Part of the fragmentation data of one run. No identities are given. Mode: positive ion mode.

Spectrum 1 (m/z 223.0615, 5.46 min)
209.0110 100
207.0319 72
191.0024 56
208.0304 14
192.0022 13
176.9792 13
210.0133 9

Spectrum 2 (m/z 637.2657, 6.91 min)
475.2124 100
637.2686 47
457.2053 37
476.2149 25
493.2214 16
457.7003 6
458.2025 5
339.2934 5
391.0300 5
477.2218 5
595.2476 4

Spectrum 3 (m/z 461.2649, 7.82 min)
461.2677 100
313.2743 28
148.9973 21
223.0339 14
337.2756 11
353.2661 8
314.2773 6
176.9937 5
459.2463 4

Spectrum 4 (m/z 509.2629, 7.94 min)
509.2604 100
184.0733 58
170.9792 35
463.2236 18
124.9352 13
464.2268 7
124.9969 6
227.0071 5
481.2357 4
339.2975 4

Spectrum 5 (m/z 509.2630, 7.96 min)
509.2605 100
463.2169 37
184.0728 36
170.9780 22
464.2268 13
227.0053 9
124.9348 8
124.9998 5
245.0160 4
490.4046 4

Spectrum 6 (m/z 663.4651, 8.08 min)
663.4653 100
622.0312 8
184.0706 8

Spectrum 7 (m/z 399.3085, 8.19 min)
399.3075 100
175.0144 12
231.0822 4
144.0645 4

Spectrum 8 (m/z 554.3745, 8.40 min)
554.3715 100
340.3237 18
283.2663 10
184.0743 6
117.0889 5
341.3210 5

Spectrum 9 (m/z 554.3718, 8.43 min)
554.3710 100
551.3433 10
340.3237 8
552.3499 6
353.2745 5

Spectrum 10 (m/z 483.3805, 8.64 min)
483.3796 100
453.3719 41
454.3734 10
455.3843 5

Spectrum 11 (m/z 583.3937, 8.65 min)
583.3938 100
397.3694 14
153.0535 4
558.0167 3
563.3655 3

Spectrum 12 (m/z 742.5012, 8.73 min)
184.0734 100
742.5040 75
328.1160 14
185.0778 4

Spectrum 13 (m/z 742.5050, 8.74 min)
184.0730 100
742.5024 60
328.1180 15
185.0778 7

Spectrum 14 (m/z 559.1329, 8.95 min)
559.1324 100
357.0682 9
223.0630 7
299.0638 7
225.0436 7
227.0414 6
301.0611 6
287.0060 5
358.0755 5
224.0642 4
356.0718 4
281.0513 4
300.0630 4
355.0675 3

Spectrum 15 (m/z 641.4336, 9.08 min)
641.4338 100
597.4111 5
563.3847 3
598.4092 3
153.0543 3
389.2610 2

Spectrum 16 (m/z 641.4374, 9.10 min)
641.4359 100
389.2494 5
303.0858 5
597.4181 4
563.3801 3
331.2202 3
153.0518 3
639.6058 3
447.3038 3

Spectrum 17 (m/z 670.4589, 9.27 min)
670.4560 100
622.0319 6
447.2922 4

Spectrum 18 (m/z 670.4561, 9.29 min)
670.4586 100
622.0290 7
389.2552 3

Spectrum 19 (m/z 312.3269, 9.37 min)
312.3270 100
88.0765 12

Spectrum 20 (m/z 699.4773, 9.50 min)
699.4778 100
640.4611 14
641.4510 6
389.2541 6
311.2923 5
679.4617 4

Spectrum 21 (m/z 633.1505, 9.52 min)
633.1519 100
357.0679 18
223.0622 11
355.0706 9
356.0698 9
299.0638 8
225.0593 8
301.0613 7
373.0988 7
285.0096 6
287.0071 6
300.0658 5
224.0663 5
359.0291 4

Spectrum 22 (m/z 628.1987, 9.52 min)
355.0708 100
223.0639 58
299.0629 47
285.0100 35
356.0696 29
225.0420 27
371.1000 25
357.0677 25
359.0287 22
300.0631 15
224.0641 14
281.0526 12
286.0130 12
267.0002 11

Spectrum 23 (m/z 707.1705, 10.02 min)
707.1706 100
357.0688 14
355.0706 9
299.0639 9
223.0613 9
359.0281 6
356.0719 6
301.0592 6
361.0278 6
287.0054 5
225.0606 5
285.0100 4
431.0851 4
358.0725 4

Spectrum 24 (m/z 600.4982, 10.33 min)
600.4981 100
599.4692 3
599.4178 2

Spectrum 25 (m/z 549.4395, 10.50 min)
549.4393 100
133.1018 9
119.0866 9
175.1465 8
107.0843 7
157.1017 7
109.1009 6
201.1641 6
123.1163 6
135.1158 6
145.1016 5
93.0713 5
173.1316 4
121.1022 4

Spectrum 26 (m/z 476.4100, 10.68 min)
167.0703 100
431.3540 92
432.3544 31
165.0540 29
151.0753 28
207.1030 24
193.0848 22
221.1187 19
165.0905 15
179.0707 12
168.0711 10
181.0835 7
137.0571 7
189.0942 7

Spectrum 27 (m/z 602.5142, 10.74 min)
602.5142 100
601.5297 6
602.4224 3
601.4792 3

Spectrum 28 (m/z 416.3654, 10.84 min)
151.0751 100
416.3656 20
150.0668 16
191.1062 16
152.0805 14
177.0909 4

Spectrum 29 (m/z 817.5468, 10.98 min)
817.5462 100
537.3091 12
535.2905 10
184.0712 7
641.5134 4
538.3064 4
815.5516 3
537.2444 3
673.6038 2
815.0425 2
642.5126 2
814.5375 2
584.5080 2
536.2817 2

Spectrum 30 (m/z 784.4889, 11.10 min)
784.4881 100
439.2234 10
504.2493 9
325.2104 8
167.9787 7
185.9873 5
184.0709 5
599.5037 4
440.2274 3
482.2704 3
600.5098 3
461.2084 3
339.2862 3
741.4440 2

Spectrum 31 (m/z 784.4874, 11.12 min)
784.4890 100
439.2241 15
504.2475 10
325.2102 6
185.9891 4
167.9800 4
184.0751 3
440.2273 3
505.2466 3
482.2698 3
599.5087 2
600.5082 2
461.2023 2
741.4495 2

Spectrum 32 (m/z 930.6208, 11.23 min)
930.6209 100
762.5071 51
164.0078 24
621.4872 19
763.5109 18
622.4925 13
719.4705 12
599.5057 9
120.9650 7
764.5095 6
784.4927 5
720.4545 4
200.1203 4
721.4808 3

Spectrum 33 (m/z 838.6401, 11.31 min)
838.6410 100
838.5163 1

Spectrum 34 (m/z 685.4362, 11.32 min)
685.4363 100
629.3734 18
683.4371 6
630.3792 4

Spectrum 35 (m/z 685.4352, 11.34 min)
685.4360 100
629.3823 8
683.4402 5
423.2059 3
630.3793 3

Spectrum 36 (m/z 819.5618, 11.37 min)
819.5627 100
636.5957 44
654.6058 21
637.5988 20
280.2639 15
537.3056 14
655.6103 14
262.2533 12
298.2764 10
618.5823 8
643.5258 4
638.6015 4
816.5350 4
619.5863 4

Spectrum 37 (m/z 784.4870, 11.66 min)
784.4882 100
504.2481 15
167.9794 8
439.2228 7
325.2128 5
659.5241 5
741.4492 4
185.9902 4
148.9962 4
440.2268 3
742.4479 3

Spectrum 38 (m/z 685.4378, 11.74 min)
685.4380 100

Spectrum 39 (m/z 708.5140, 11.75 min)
607.3932 100
551.3297 92
663.4561 80
495.2679 68
608.3974 44
664.4591 42
552.3337 34
496.2711 22
439.2033 12
665.4602 8
609.4025 7
553.3352 6

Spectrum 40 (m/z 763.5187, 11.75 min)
101.0710 100
621.4869 17
164.0082 15
719.4654 8
599.5035 7
102.0737 5
622.4876 5
120.9646 4

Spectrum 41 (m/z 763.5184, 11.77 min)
101.0708 100
164.0078 16
621.4866 13
599.5038 8
719.4681 7
622.4910 5
102.0736 5

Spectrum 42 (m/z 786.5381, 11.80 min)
124.0867 100
784.4868 70
125.0840 22
504.2444 12
607.3976 9
439.2233 8
123.0936 7
663.4521 7
167.9799 7
551.3252 7
495.2668 5
608.3966 5
552.3323 4

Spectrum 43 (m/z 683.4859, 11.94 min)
615.4974 100
616.5014 43
617.5057 8

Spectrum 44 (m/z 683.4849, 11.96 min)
615.4968 100
616.4998 46
617.5031 8
90.9767 5

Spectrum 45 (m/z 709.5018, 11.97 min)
641.5118 100
642.5161 59
706.1376 14
705.8004 11
643.5198 10
706.4727 8
663.4557 7
607.3933 6
551.3291 4
706.7990 4

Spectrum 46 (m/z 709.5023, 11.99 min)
641.5132 100
642.5154 40
706.1334 16
705.7965 13
643.5197 7
551.3297 7
706.4684 7
607.3922 6
495.2649 5
663.4552 4

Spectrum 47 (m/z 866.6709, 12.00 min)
866.6710 100
641.5172 1

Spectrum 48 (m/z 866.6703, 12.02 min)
866.6718 100
641.5121 1

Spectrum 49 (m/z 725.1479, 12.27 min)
725.1465 100
685.4385 68
686.4355 28
709.4749 8
481.3014 7
687.4592 7
710.4748 6
686.3713 5

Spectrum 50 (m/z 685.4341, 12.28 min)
685.4336 100
683.4443 11
614.5511 11

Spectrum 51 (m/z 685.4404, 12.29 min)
685.4354 100
683.4382 5

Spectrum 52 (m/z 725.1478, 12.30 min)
725.1519 100
685.4418 42
686.4424 25
709.8193 7
721.4813 7
539.3354 6
687.4467 5

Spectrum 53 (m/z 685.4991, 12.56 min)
617.5106 100
618.5170 47
619.5168 8
90.9760 7

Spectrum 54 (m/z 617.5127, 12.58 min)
617.5134 100
540.0051 34
475.9905 19
557.9892 14
478.0022 13

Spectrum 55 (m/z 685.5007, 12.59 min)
617.5116 100
618.5178 36
90.9774 7
683.5245 7
619.5152 6
683.4357 5

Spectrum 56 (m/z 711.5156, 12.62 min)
643.5291 100
644.5328 50
645.5393 11

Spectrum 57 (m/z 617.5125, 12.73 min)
617.5112 100
540.0058 19
475.9951 7
339.2902 6
415.9795 6
558.0179 6

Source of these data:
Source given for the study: food metagenome
Instrument: maXis
Sample: method: dilution 5x; material: buckwheat uncooked
Study: GFOP - subsets - Qemistree
Tags: food, global foodomics
